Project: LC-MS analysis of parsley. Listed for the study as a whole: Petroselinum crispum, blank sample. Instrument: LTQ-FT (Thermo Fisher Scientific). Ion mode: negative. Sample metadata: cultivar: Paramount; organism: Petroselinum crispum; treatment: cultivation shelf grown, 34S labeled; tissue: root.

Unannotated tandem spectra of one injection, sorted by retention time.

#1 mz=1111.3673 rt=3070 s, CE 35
1) [1050.885,93]
2) [1033.215,122]
3) [1022.080,182]
4) [981.532,1000]
5) [949.564,212]
6) [947.138,103]
7) [896.473,102]
8) [633.560,223]
9) [580.311,543]
10) [463.507,209]

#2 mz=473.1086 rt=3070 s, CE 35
1) [413.252,178]
2) [270.155,34]
3) [269.087,1000]
4) [268.065,170]

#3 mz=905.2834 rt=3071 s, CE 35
1) [887.317,62]
2) [875.333,1000]
3) [709.298,48]
4) [547.239,35]
5) [517.204,78]

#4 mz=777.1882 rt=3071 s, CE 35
1) [733.272,1000]
2) [705.302,89]

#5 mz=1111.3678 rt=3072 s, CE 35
1) [1093.290,1000]
2) [1080.884,263]
3) [1067.830,349]
4) [931.585,82]
5) [915.534,287]
6) [885.422,456]
7) [837.625,86]
8) [557.294,208]
9) [519.780,580]
10) [449.218,80]
11) [343.243,619]

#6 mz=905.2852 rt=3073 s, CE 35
1) [887.323,64]
2) [875.394,1000]
3) [857.205,20]
4) [709.300,31]
5) [547.328,32]
6) [517.217,79]

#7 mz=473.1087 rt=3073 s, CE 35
1) [413.196,176]
2) [270.190,32]
3) [269.096,1000]
4) [268.138,184]

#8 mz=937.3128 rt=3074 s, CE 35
1) [919.223,754]
2) [915.365,133]
3) [907.455,284]
4) [905.112,399]
5) [893.455,123]
6) [892.609,139]
7) [889.125,175]
8) [850.880,211]
9) [849.227,248]
10) [815.796,163]
11) [807.994,188]
12) [801.625,234]
13) [780.537,321]
14) [743.329,128]
15) [741.510,1000]
16) [740.814,433]
17) [663.887,118]
18) [628.378,207]
19) [610.420,123]
20) [602.401,260]
21) [569.267,175]
22) [565.475,311]
23) [547.209,291]
24) [505.192,118]
25) [477.292,143]
26) [435.291,121]
27) [387.076,205]
28) [308.001,140]

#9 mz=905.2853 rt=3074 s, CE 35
1) [887.362,64]
2) [875.344,1000]
3) [857.328,20]
4) [709.349,42]
5) [547.344,42]
6) [517.340,77]

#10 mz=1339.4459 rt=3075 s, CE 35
1) [1295.523,1000]
2) [1259.118,233]
3) [1251.713,485]
4) [981.657,287]
5) [908.162,353]
6) [731.357,379]
7) [721.408,199]

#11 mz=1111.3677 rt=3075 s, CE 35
1) [1094.599,61]
2) [1093.961,1000]
3) [1087.531,132]
4) [1075.497,66]
5) [1068.427,129]
6) [1066.296,567]
7) [895.062,265]
8) [783.229,204]
9) [780.515,527]
10) [702.218,204]
11) [695.396,373]
12) [677.434,97]
13) [658.611,202]
14) [565.433,116]
15) [509.510,614]
16) [434.173,261]
17) [417.105,222]

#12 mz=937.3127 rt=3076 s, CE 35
1) [919.346,556]
2) [907.340,341]
3) [905.502,68]
4) [893.499,142]
5) [889.179,114]
6) [871.140,68]
7) [857.019,83]
8) [851.265,57]
9) [841.345,79]
10) [807.219,116]
11) [795.272,98]
12) [789.348,133]
13) [771.477,81]
14) [761.430,96]
15) [743.553,92]
16) [741.388,1000]
17) [740.126,257]
18) [739.263,71]
19) [691.577,74]
20) [610.995,68]
21) [547.237,475]
22) [531.198,98]
23) [499.110,61]
24) [443.166,67]
25) [415.225,74]
26) [385.282,89]
27) [311.347,85]
28) [308.077,64]
